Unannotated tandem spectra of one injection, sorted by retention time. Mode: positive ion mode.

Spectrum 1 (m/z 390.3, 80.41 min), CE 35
mass	rel_int
113.9	38
191.3	45
229.1	32
243.7	31
255.6	16
271.1	26
276.4	21
314.8	20
323.4	23
339.2	17
341.3	999
355.3	75
359.2	192
372.8	33

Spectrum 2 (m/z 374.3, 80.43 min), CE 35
mass	rel_int
150.0	114
192.0	267
217.3	177
232.2	84
312.3	212
327.0	286
335.0	153
340.3	114
341.3	999
359.0	808

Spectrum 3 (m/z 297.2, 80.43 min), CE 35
mass	rel_int
109.0	33
133.1	23
154.8	26
165.3	17
197.1	102
201.0	35
221.3	54
227.5	31
237.4	53
239.0	62
251.3	26
261.6	24
276.0	46
279.3	999

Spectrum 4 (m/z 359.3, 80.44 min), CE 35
mass	rel_int
204.8	94
211.2	154
233.3	147
235.2	124
252.0	112
254.1	225
275.1	349
293.2	666
307.0	100
311.0	369
323.7	144
325.0	273
328.8	121
342.2	999

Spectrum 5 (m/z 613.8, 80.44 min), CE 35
mass	rel_int
276.3	194
302.1	332
399.4	964
443.3	560
489.7	329
535.3	277
571.6	999
595.5	335
596.4	739

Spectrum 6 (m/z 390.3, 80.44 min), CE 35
mass	rel_int
182.9	11
285.2	15
323.3	29
331.4	12
337.3	15
341.4	999
355.2	43
358.9	98
359.5	35
371.9	20
373.0	51

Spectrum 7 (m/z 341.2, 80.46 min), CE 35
mass	rel_int
237.2	11
249.3	10
301.5	11
307.4	37
325.3	999

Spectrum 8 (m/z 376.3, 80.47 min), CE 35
mass	rel_int
149.2	111
173.2	87
207.1	50
227.1	45
253.2	236
267.3	170
269.1	45
271.9	102
291.2	68
304.3	87
318.4	48
341.2	999
358.3	177
359.2	309

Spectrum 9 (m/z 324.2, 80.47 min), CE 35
mass	rel_int
212.1	53
268.1	999
288.7	12
306.4	18
307.4	30

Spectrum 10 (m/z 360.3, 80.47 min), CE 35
mass	rel_int
140.9	219
143.0	163
175.1	172
197.0	197
273.9	168
289.2	200
293.6	316
297.1	218
309.2	267
311.0	158
324.7	694
329.0	205
342.2	999
343.2	725

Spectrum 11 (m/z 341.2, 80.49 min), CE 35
mass	rel_int
135.1	17
147.0	17
148.9	14
159.1	30
187.1	11
198.9	16
217.2	33
247.5	48
285.4	10
299.5	23
305.6	24
323.3	999

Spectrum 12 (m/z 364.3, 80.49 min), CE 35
mass	rel_int
119.1	553
127.0	794
129.2	312
133.0	519
135.2	629
142.2	376
196.8	332
279.3	518
313.2	541
314.8	399
328.9	552
333.3	998
345.9	941
347.3	999

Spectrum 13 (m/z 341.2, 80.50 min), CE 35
mass	rel_int
184.8	12
247.5	15
294.2	17
307.3	43
312.3	13
325.3	999

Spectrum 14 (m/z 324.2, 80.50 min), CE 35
mass	rel_int
212.1	28
268.2	999
306.2	11

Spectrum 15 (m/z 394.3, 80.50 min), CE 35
mass	rel_int
123.0	93
199.1	135
215.1	131
271.2	167
295.3	296
306.3	70
323.2	121
335.3	122
341.3	999
349.2	117
358.8	85
375.3	94
376.3	191
377.2	817

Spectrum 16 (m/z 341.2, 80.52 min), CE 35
mass	rel_int
121.1	48
135.0	45
165.0	28
175.0	14
185.3	16
187.1	19
229.8	22
230.9	15
239.5	16
247.4	31
259.3	27
305.2	28
323.3	999
325.2	22

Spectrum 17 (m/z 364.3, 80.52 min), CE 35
mass	rel_int
114.9	212
137.0	130
187.0	216
287.1	253
295.2	289
297.5	159
311.6	195
322.8	420
326.8	331
328.2	280
336.3	308
346.1	999
346.9	458
362.2	131

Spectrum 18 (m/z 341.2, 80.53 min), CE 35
mass	rel_int
159.0	16
211.2	12
247.2	12
249.3	15
294.0	14
303.4	14
307.3	30
325.3	999
326.3	17

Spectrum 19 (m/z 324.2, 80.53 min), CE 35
mass	rel_int
212.1	37
268.2	999

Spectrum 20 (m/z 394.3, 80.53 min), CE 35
mass	rel_int
145.7	262
197.2	110
201.3	153
211.1	325
320.1	131
327.3	171
332.3	220
334.3	228
341.3	999
348.4	228
356.1	220
366.2	147
375.8	155
377.3	352

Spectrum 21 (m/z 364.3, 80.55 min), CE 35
mass	rel_int
121.0	220
134.9	132
167.1	144
185.2	130
189.2	245
209.2	175
211.0	330
253.2	168
295.6	115
305.2	291
323.3	454
345.6	285
346.3	999
347.1	142

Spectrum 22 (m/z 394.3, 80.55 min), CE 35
mass	rel_int
156.1	61
167.3	39
237.2	155
284.9	116
295.3	210
312.9	55
323.2	275
330.2	33
332.4	165
341.1	175
354.5	220
371.0	154
376.3	999
377.2	249

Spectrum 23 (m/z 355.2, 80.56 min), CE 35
mass	rel_int
133.1	34
156.9	41
171.0	26
207.2	68
225.0	156
255.4	47
261.1	48
277.4	44
313.6	407
314.3	71
319.3	36
325.2	24
327.1	57
337.2	999

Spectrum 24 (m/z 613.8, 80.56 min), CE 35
mass	rel_int
236.0	770
336.6	738
368.2	596
386.9	999
500.1	317

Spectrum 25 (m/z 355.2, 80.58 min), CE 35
mass	rel_int
130.8	30
189.3	17
211.3	50
225.1	33
229.4	32
251.2	18
269.5	52
275.1	21
309.2	21
314.0	166
322.4	15
323.4	28
331.5	23
337.2	999

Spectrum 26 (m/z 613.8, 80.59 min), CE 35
mass	rel_int
353.2	207
381.0	137
415.3	96
448.9	999
551.5	286
553.4	287
554.9	105
562.8	206
577.1	302
578.4	318
596.4	983
597.4	223

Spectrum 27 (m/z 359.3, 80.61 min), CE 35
mass	rel_int
150.8	25
185.0	28
247.3	40
250.9	58
251.5	49
254.9	25
261.0	37
265.2	208
273.4	27
314.3	28
315.4	41
324.3	30
339.7	39
341.3	999

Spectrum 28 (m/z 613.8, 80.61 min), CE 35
mass	rel_int
205.1	382
218.5	348
323.3	332
350.6	311
397.5	233
439.3	813
441.3	385
469.3	221
511.3	262
560.5	587
595.6	252
596.4	999
597.4	503
601.4	481

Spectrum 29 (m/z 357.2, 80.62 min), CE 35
mass	rel_int
136.9	19
231.1	22
244.3	65
263.4	66
294.8	32
298.2	41
311.0	33
315.0	31
315.8	38
321.2	110
325.5	45
339.4	999
341.1	18
347.9	60

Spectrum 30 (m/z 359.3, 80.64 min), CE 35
mass	rel_int
130.9	15
135.1	20
163.1	19
171.5	53
173.1	15
187.0	42
189.2	29
251.2	320
265.1	52
313.3	18
315.4	24
323.3	17
341.3	999
342.9	32

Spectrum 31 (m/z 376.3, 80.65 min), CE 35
mass	rel_int
111.1	144
119.1	239
127.0	246
205.3	123
211.1	117
215.2	240
218.0	146
289.0	212
321.3	241
336.8	280
342.9	700
350.5	302
361.0	999
363.6	159

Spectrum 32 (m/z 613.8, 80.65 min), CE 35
mass	rel_int
256.1	551
318.1	493
336.3	337
351.6	264
454.2	143
518.2	411
533.4	198
595.6	999
596.5	213

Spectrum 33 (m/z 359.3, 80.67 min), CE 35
mass	rel_int
195.1	17
209.7	39
211.3	19
251.3	181
253.2	20
254.9	40
265.3	93
271.4	15
310.0	49
313.2	36
314.3	32
323.4	72
330.9	33
341.3	999

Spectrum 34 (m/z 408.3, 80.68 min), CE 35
mass	rel_int
152.8	239
177.2	176
198.1	167
253.4	199
265.4	310
280.6	246
312.3	216
323.3	181
339.4	168
341.3	573
348.1	168
355.0	217
373.3	168
390.5	999

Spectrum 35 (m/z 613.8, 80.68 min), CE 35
mass	rel_int
356.1	164
357.4	302
372.4	190
383.6	249
390.3	178
475.2	213
493.8	191
521.3	411
577.8	406
578.5	245
595.6	999
596.6	204
605.4	556
614.0	495

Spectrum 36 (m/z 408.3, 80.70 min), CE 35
mass	rel_int
173.1	124
181.4	999
214.7	176
285.3	890
321.3	809
323.5	357
325.3	574
339.1	149
341.4	589
367.2	223
372.7	861
390.2	503
396.0	160

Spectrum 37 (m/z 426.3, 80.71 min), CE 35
mass	rel_int
171.2	79
239.1	104
328.3	223
333.5	164
376.7	351
391.3	79
408.2	999

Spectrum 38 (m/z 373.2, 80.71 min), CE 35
mass	rel_int
181.1	80
197.2	70
201.1	83
227.3	78
265.2	87
276.9	97
279.4	298
281.3	335
295.4	100
313.2	85
323.7	68
339.4	71
355.2	999
356.2	80

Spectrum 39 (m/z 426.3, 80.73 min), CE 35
mass	rel_int
214.7	999
263.2	432
297.4	718
354.6	267

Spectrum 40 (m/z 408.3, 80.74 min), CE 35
mass	rel_int
102.9	183
123.1	120
177.3	373
242.9	224
271.0	524
283.2	103
285.3	212
337.4	153
341.3	999
355.3	203
373.3	797
390.2	851
391.3	560
399.9	440

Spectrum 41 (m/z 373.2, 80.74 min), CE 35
mass	rel_int
132.9	157
140.9	99
171.0	98
214.9	112
261.3	103
279.2	444
281.5	350
283.1	220
307.6	102
331.1	89
337.3	225
342.5	239
355.2	999
356.3	123

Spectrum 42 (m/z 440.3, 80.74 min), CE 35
mass	rel_int
128.0	342
159.1	314
241.1	527
288.9	255
322.3	236
339.4	616
348.4	250
353.3	633
366.6	565
383.8	317
390.9	299
399.2	249
404.0	334
422.3	999

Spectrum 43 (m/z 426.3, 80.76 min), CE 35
mass	rel_int
187.0	260
191.2	161
205.4	218
253.0	203
349.6	174
364.7	312
369.1	251
380.0	162
390.2	235
394.3	319
395.2	324
408.1	999
409.3	319
411.2	182

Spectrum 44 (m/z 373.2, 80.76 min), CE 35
mass	rel_int
133.2	235
161.0	309
165.3	221
200.7	417
203.1	468
255.3	195
265.2	395
273.1	410
279.2	658
324.8	736
327.3	176
337.3	527
355.4	999
358.2	145

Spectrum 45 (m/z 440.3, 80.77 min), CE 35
mass	rel_int
169.1	288
251.2	488
344.8	402
346.1	310
346.7	339
353.2	255
354.2	433
386.9	999
391.2	526
399.3	223
418.7	709
421.4	227
422.2	858
423.2	510

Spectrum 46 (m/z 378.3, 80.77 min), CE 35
mass	rel_int
123.1	465
125.2	342
156.9	268
165.1	365
219.1	312
241.3	236
244.4	305
299.0	229
322.0	402
328.8	566
343.2	763
346.8	314
360.2	976
361.3	999

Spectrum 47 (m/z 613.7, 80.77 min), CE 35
mass	rel_int
176.9	240
234.4	318
413.2	533
425.3	556
511.4	999
577.3	466
584.1	579
595.3	553
596.2	162

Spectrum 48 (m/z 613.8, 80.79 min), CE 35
mass	rel_int
219.2	233
235.2	311
305.8	177
308.9	193
353.2	380
383.4	311
397.4	303
426.8	291
460.1	234
523.8	363
582.6	249
586.2	162
595.3	187
596.4	999

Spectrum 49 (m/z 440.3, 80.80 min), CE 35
mass	rel_int
135.0	161
153.0	205
180.9	139
191.2	98
217.2	139
253.3	164
277.3	154
293.4	275
327.3	193
348.3	132
380.5	185
405.1	372
420.1	161
422.2	999

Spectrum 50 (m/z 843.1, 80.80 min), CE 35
mass	rel_int
742.2	999

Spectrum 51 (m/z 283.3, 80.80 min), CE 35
mass	rel_int
109.1	53
133.1	44
135.0	123
149.1	76
163.2	73
176.8	62
207.0	69
213.0	43
224.9	151
241.9	47
247.2	203
254.9	45
265.1	999
268.4	46

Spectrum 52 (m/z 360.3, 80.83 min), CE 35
mass	rel_int
127.0	152
179.1	92
223.1	106
241.2	101
251.3	94
252.3	149
275.3	92
293.3	170
311.0	275
324.3	88
325.2	127
328.9	183
342.3	999
343.3	104

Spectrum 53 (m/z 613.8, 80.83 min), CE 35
mass	rel_int
251.2	145
265.3	215
293.1	501
341.4	174
435.5	331
455.1	482
499.5	420
541.4	274
578.6	599
582.7	330
592.8	999
595.7	268
596.5	351
609.6	183

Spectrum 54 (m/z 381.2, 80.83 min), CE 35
mass	rel_int
206.1	165
232.2	12
241.3	25
317.1	19
321.4	24
363.3	999

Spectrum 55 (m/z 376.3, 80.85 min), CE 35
mass	rel_int
141.2	52
155.1	35
157.4	87
168.9	59
231.3	29
249.2	41
278.1	103
295.2	184
327.2	109
341.2	999
345.2	227
358.8	872
359.6	109

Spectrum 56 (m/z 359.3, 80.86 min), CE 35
mass	rel_int
190.7	155
241.2	107
251.3	109
252.4	148
257.1	123
275.4	492
276.3	94
279.2	136
289.4	158
293.3	208
324.2	114
341.3	122
342.2	691
342.9	999

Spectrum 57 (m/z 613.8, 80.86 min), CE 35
mass	rel_int
295.0	285
301.2	81
306.3	160
337.2	89
353.0	128
366.1	103
388.4	110
507.4	379
536.8	136
550.5	101
582.2	213
595.7	999
596.7	279
605.7	603

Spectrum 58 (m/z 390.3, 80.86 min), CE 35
mass	rel_int
135.2	19
198.9	12
224.3	14
341.3	999
354.4	22
355.1	97
359.1	173
372.4	24
373.3	29

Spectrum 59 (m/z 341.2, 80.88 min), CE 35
mass	rel_int
109.2	16
159.0	18
177.2	12
223.1	11
247.2	20
251.5	31
293.2	25
307.3	64
310.8	13
312.0	12
325.3	999

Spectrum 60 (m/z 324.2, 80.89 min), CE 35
mass	rel_int
212.1	25
268.2	999
306.2	15

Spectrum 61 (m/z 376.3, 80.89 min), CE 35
mass	rel_int
125.1	225
147.2	55
189.9	156
201.5	68
240.9	72
265.0	214
265.9	285
291.5	79
309.2	37
313.3	163
341.0	999
358.6	701
359.2	870

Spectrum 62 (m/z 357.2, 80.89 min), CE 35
mass	rel_int
111.1	21
134.9	22
151.0	27
181.1	24
200.8	24
260.7	21
263.1	44
282.3	28
316.2	30
317.0	30
321.3	41
336.7	56
339.2	999
350.1	26

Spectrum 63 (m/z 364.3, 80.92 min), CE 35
mass	rel_int
120.9	236
136.9	802
147.0	207
170.0	126
191.1	162
193.1	138
197.3	179
229.9	293
275.1	276
302.3	282
333.0	195
346.5	999
347.3	183
355.7	343

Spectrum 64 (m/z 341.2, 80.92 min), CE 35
mass	rel_int
122.0	15
154.8	13
171.0	13
172.5	11
211.5	12
233.1	13
247.0	27
276.3	10
291.2	17
307.4	23
325.3	999

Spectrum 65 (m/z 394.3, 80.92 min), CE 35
mass	rel_int
257.4	999
263.8	411
265.4	913
294.5	223
323.6	435
341.4	660
345.7	539
376.2	628

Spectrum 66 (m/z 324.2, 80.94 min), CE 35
mass	rel_int
149.3	15
151.1	15
198.1	16
212.1	58
224.1	40
225.3	17
240.0	15
264.7	30
268.2	999
275.3	44
282.8	13
306.5	14

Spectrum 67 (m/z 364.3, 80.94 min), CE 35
mass	rel_int
109.0	312
123.3	616
126.9	605
139.1	504
154.7	234
219.2	291
259.3	410
279.3	287
290.2	247
295.3	290
327.7	452
328.9	999
346.1	762
346.9	541

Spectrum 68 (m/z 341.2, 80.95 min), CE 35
mass	rel_int
123.1	17
144.8	11
169.0	13
181.1	17
195.2	10
209.3	12
219.4	17
247.1	27
273.1	15
294.3	15
307.1	98
312.2	35
325.2	999

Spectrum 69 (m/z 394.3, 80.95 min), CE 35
mass	rel_int
135.2	242
154.0	87
167.5	267
226.3	129
233.2	138
239.1	329
285.4	128
318.2	128
341.2	969
348.4	658
362.6	517
376.2	374
377.2	999

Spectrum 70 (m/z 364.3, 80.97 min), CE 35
mass	rel_int
108.8	253
127.1	399
133.1	246
139.1	504
161.0	819
169.1	326
195.0	261
223.1	380
288.2	717
295.2	260
333.2	341
346.0	979
347.0	999
355.6	629

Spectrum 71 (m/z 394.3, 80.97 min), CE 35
mass	rel_int
165.3	322
217.0	411
231.5	490
236.1	505
341.5	254
349.4	671
359.9	347
377.4	389
385.5	999

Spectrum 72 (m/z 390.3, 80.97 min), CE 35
mass	rel_int
227.9	15
303.2	19
323.2	23
337.3	40
341.3	999
354.3	50
355.1	27
359.3	166

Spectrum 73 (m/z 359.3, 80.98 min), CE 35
mass	rel_int
126.9	59
147.0	60
193.3	61
211.3	121
225.2	77
251.4	78
253.2	86
293.4	87
311.1	121
324.3	83
325.4	73
329.2	111
342.2	999
343.1	137

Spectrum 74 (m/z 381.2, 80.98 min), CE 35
mass	rel_int
167.1	26
195.1	34
263.4	42
269.3	120
308.0	40
311.5	66
332.1	80
340.5	16
345.1	21
354.0	90
363.2	999
364.3	45

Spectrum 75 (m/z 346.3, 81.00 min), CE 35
mass	rel_int
151.1	133
189.4	133
199.1	333
205.2	490
221.3	110
223.1	189
258.0	407
275.2	357
285.2	287
293.7	670
297.3	478
310.6	999
315.1	196
329.3	527

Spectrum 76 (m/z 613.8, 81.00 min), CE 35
mass	rel_int
260.2	352
317.4	199
402.5	999
481.4	659
506.7	408
565.9	185

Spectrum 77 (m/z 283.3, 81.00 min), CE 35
mass	rel_int
95.0	91
109.2	41
137.2	51
142.9	48
155.1	69
205.0	59
207.2	78
215.1	58
221.1	42
239.2	52
241.1	69
247.4	169
265.3	999
268.4	36

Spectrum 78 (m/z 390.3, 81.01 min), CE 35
mass	rel_int
129.1	46
169.0	20
177.4	27
206.9	28
217.2	33
237.0	23
337.6	35
341.3	999
355.3	102
359.1	140
370.3	31
372.5	93
373.4	45
376.9	39

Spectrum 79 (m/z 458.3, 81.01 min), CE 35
mass	rel_int
175.7	41
209.5	117
218.3	67
253.9	156
257.4	173
320.8	381
368.5	81
413.6	159
440.1	999
441.0	116

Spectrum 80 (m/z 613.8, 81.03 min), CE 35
mass	rel_int
183.2	999
240.6	233
299.0	286
350.4	899
387.4	232
537.8	356
545.5	233
555.1	496
595.9	931
605.5	386

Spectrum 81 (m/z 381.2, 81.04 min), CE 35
mass	rel_int
195.4	18
197.3	30
213.2	25
251.3	51
281.0	25
303.3	24
305.3	62
321.5	26
323.2	34
335.4	58
339.7	38
340.4	22
345.7	43
363.3	999

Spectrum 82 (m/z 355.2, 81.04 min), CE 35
mass	rel_int
171.1	164
175.0	67
225.0	163
247.1	76
253.3	45
257.3	77
281.0	47
285.3	49
294.9	64
313.3	81
314.0	538
319.4	46
324.7	44
337.3	999

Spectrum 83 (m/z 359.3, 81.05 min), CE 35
mass	rel_int
159.1	42
225.0	61
247.4	48
251.2	331
265.4	78
273.4	94
290.7	49
299.3	58
313.2	59
314.2	56
323.4	50
339.4	69
340.7	212
341.4	999

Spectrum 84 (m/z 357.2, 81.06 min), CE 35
mass	rel_int
149.1	36
152.7	50
209.1	27
245.0	91
263.0	116
303.5	49
316.0	30
321.3	105
325.6	41
331.3	38
335.2	67
339.4	999
340.4	74
341.2	41

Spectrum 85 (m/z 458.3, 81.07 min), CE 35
mass	rel_int
299.4	417
326.3	999
412.3	771
431.1	350

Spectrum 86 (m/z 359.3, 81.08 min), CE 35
mass	rel_int
111.0	39
133.0	43
135.1	29
161.1	21
251.2	150
265.4	95
273.5	53
283.4	34
299.2	33
314.4	21
317.0	37
318.1	28
340.7	530
341.4	999

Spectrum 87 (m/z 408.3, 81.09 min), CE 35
mass	rel_int
133.2	483
207.2	272
225.3	248
257.4	384
264.6	260
267.0	420
285.0	274
303.3	999
327.3	305
355.5	383
359.3	494
363.2	938
373.2	394
391.4	356

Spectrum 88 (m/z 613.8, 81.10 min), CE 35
mass	rel_int
279.3	587
335.9	234
340.5	999
355.6	126
496.9	293
590.5	121

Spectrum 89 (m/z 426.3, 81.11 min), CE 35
mass	rel_int
177.0	104
239.9	218
267.4	176
280.0	112
281.7	131
283.1	211
319.8	91
338.3	256
377.4	107
395.4	256
405.7	219
407.2	208
408.2	999
411.2	168

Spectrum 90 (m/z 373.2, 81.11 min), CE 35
mass	rel_int
130.9	90
161.1	78
174.9	71
179.2	93
241.3	89
265.1	236
279.1	326
281.0	129
319.4	110
332.0	110
337.3	272
355.2	999
356.1	74
363.9	77

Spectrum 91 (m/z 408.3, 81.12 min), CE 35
mass	rel_int
215.2	222
226.9	200
240.2	246
257.0	435
271.1	286
279.4	323
285.5	260
299.3	363
306.1	449
322.8	773
341.3	859
359.0	230
376.7	231
390.4	999

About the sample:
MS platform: LTQ-FT (Thermo Fisher Scientific)
This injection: blank injection
Study: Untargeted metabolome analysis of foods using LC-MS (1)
